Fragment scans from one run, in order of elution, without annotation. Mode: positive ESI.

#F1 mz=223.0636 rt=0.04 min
214.644 22
209.013 47
173.523 100
123.948 21
100.923 20
96.323 23
72.348 22
71.779 22
70.302 24
70.215 23
65.880 24

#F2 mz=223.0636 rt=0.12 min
215.583 16
209.014 100
184.078 14
173.526 73
173.487 15
159.430 17
138.704 15
138.017 16
107.838 15
103.163 16
94.233 17
86.217 15
81.841 15
71.726 17
63.210 16
53.589 14

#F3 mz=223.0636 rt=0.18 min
209.013 100
92.057 42
71.922 37
51.052 41

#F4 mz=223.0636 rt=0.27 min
209.013 46
184.353 24
173.520 100
90.157 18
84.203 21
78.461 21
69.176 20
59.831 17
56.990 17
56.847 18
55.320 16

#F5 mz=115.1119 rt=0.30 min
108.959 12
101.055 6
95.017 14
92.058 7
91.058 100
90.948 22
79.022 7
64.089 6

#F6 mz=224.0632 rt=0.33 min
209.014 100
114.949 86
114.898 60
78.026 58

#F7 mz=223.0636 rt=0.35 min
209.013 81
175.150 16
173.521 100
70.687 17
56.752 16
55.868 18
55.193 18

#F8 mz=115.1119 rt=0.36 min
108.959 5
103.015 4
99.054 6
96.996 10
95.017 10
93.038 6
91.058 100
90.949 13
88.069 5
81.001 8
67.069 6

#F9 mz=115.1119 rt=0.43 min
100.973 6
96.996 11
95.017 10
91.058 100
90.948 11
81.001 8
64.912 5

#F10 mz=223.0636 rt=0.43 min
209.013 80
173.524 100
107.876 20
66.122 18
60.423 16
60.143 19
59.661 16
59.531 24
59.494 16
57.439 17
56.065 18
50.309 20

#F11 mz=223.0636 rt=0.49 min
209.014 74
144.033 19
93.121 21
84.960 100

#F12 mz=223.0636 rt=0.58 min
209.013 100
173.528 39
173.519 82
170.684 21
123.543 19
104.678 23
82.422 21
69.318 18
68.422 20
55.445 22
54.815 20
50.012 19

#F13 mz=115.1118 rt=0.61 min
96.996 10
95.017 13
93.925 6
91.058 100
90.948 11
82.116 5
81.001 6
77.940 7

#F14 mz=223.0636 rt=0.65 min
209.013 100
209.003 16
169.112 20
52.920 20

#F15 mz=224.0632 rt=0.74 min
209.013 29
198.014 25
173.526 100
173.518 62
111.389 25
91.808 23
68.626 25
68.011 23
64.320 23
51.653 19

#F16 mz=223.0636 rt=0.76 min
209.013 100
170.891 21
159.875 24
102.019 20
63.076 18

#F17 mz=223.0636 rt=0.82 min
192.965 53
91.058 100
80.980 45
68.959 53

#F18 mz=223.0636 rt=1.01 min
209.014 100
190.177 22
190.081 20
55.019 20

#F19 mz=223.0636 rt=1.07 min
149.025 77
96.924 60
91.058 100
90.098 57

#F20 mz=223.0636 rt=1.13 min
218.114 92
197.244 89
145.027 96
107.883 100
91.058 98
65.950 93
53.911 87

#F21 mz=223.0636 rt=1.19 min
158.165 100
149.024 75
91.058 97
91.036 74
63.946 76

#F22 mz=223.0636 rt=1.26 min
209.013 100
159.841 33
94.960 32
75.926 33
65.001 31

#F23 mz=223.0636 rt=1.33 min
209.013 100
111.075 24
80.104 33
68.081 23

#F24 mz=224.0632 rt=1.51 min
209.014 100
194.973 57
151.084 60
122.963 77
92.101 62
72.080 55

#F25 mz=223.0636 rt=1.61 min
209.013 100
206.986 22
196.076 21
189.050 23
175.195 19
123.044 19
75.997 19

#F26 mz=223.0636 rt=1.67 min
209.013 100
209.003 23
65.092 25
64.891 23
51.921 26

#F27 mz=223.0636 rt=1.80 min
209.013 69
173.523 100
141.027 13
112.983 14
89.735 15
82.409 12
62.250 14
59.795 14
58.644 12
55.394 14

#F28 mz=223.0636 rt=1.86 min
209.013 78
202.638 16
173.522 100
69.146 16
63.754 16
51.278 14

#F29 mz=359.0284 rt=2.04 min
299.093 7
297.013 6
277.854 6
237.848 6
235.015 27
217.002 100
198.993 23
173.012 67
161.807 6
155.002 62
138.094 7
136.992 19
129.143 7
96.054 5
84.113 6

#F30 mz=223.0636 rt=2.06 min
209.013 100
167.044 18
103.045 16
99.036 18
85.964 18

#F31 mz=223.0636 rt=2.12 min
209.013 100
163.190 18
133.925 17
63.083 19

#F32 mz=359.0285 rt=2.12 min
237.131 5
235.014 28
234.177 6
223.874 6
217.002 100
198.993 28
189.007 9
173.012 73
155.002 78
136.992 27
115.886 5
113.917 5
58.025 6

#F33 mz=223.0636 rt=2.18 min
209.013 100
153.964 13
94.855 18
55.028 15

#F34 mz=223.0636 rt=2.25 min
209.014 100
91.109 28
76.066 21
63.964 21

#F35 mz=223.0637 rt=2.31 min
209.014 100
209.003 20
181.891 19
118.979 17
58.932 16

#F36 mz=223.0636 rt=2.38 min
209.013 100
202.154 19
173.526 60
173.518 21
167.718 21
163.240 19
162.756 22
146.620 20
90.904 19
53.657 19
50.227 20

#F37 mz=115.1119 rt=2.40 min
108.959 8
96.996 13
95.017 8
92.979 4
91.058 100
90.948 11
81.001 18

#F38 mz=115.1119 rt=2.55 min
108.959 8
96.996 21
95.017 10
93.037 5
92.058 6
91.058 100
90.948 8
86.908 5

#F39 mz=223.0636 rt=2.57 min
209.013 96
173.523 100
160.781 14
121.666 14
114.406 15
96.522 16
91.640 14
91.058 19
90.161 15
83.675 14
63.458 14
52.457 16

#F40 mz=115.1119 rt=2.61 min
108.959 10
96.996 21
95.017 10
93.064 6
91.058 100
90.948 30
81.001 9

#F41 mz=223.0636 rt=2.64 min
209.013 100
134.029 18
107.942 20
69.990 18

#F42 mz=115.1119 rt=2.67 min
108.959 7
96.996 11
95.017 6
92.067 5
92.058 7
91.058 100
90.949 23
90.946 6
81.001 6
78.900 4
78.090 5
69.030 4

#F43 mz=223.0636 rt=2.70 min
209.014 100
209.003 22
117.159 23
109.069 21
107.115 23
89.087 19

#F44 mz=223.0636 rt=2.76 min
214.931 58
209.013 100
177.799 52
173.011 53
91.058 57

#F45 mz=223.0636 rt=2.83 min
209.014 100
206.821 25
168.809 22
113.118 21
60.925 23
51.057 18

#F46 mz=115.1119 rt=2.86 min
108.959 6
96.996 16
95.017 21
92.058 7
91.058 100
90.949 27
81.001 8
73.063 5

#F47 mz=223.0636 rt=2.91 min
209.014 100
177.798 19
151.984 20
58.950 19
56.892 18

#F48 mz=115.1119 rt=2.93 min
108.959 8
99.962 4
96.996 16
95.017 7
93.037 5
91.058 100
90.948 21
81.001 12
73.879 4

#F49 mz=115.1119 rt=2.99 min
96.996 8
95.016 11
91.058 100
90.948 27
90.087 6
81.001 12
79.935 6
61.898 6
53.076 5

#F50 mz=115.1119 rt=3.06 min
109.145 5
108.959 7
96.996 13
95.016 7
91.058 100
90.948 12
81.001 7
66.033 5

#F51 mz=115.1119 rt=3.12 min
108.959 6
96.996 12
95.017 8
93.037 5
92.058 6
91.058 100
90.948 28
81.001 6
74.036 5
60.925 6

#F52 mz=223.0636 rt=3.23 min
221.449 19
209.013 81
181.614 21
173.520 100
172.301 23
153.515 22
145.564 17
106.507 18
79.654 18
69.455 19
66.962 18
65.863 18
59.671 18
57.202 20

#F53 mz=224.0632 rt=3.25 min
209.013 15
199.339 6
183.231 8
173.525 100
173.516 16
145.301 6
129.364 7
91.058 8
78.865 7
69.399 7
64.289 6
62.365 7

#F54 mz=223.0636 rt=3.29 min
209.013 100
174.087 24
116.033 26
96.099 24

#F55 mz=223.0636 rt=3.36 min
209.013 100
204.240 43
120.127 44
91.058 48
56.998 40

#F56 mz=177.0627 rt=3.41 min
177.064 28
149.069 3
148.067 96
147.064 27
146.060 45
132.082 21
132.073 79
131.069 30
130.065 100
130.057 17
129.054 5
128.051 17
105.062 4
103.055 4

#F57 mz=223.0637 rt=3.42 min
209.013 100
151.821 16
91.058 23
55.983 15

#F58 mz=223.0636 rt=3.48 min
209.013 57
173.522 100
94.141 15
82.477 13
81.677 16
76.736 15
70.967 15
52.176 15

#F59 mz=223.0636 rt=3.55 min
215.928 26
209.013 100
144.866 33
125.005 34
93.034 29
90.075 33
64.885 26

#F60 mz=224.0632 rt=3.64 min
209.012 23
202.756 19
173.525 100
158.379 15
140.744 13
137.692 13
131.770 14
116.363 13
68.600 12
67.468 12
56.344 12
52.683 14

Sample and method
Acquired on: Thermo Fusion
Material: metabolite standards
Run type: standard
Project: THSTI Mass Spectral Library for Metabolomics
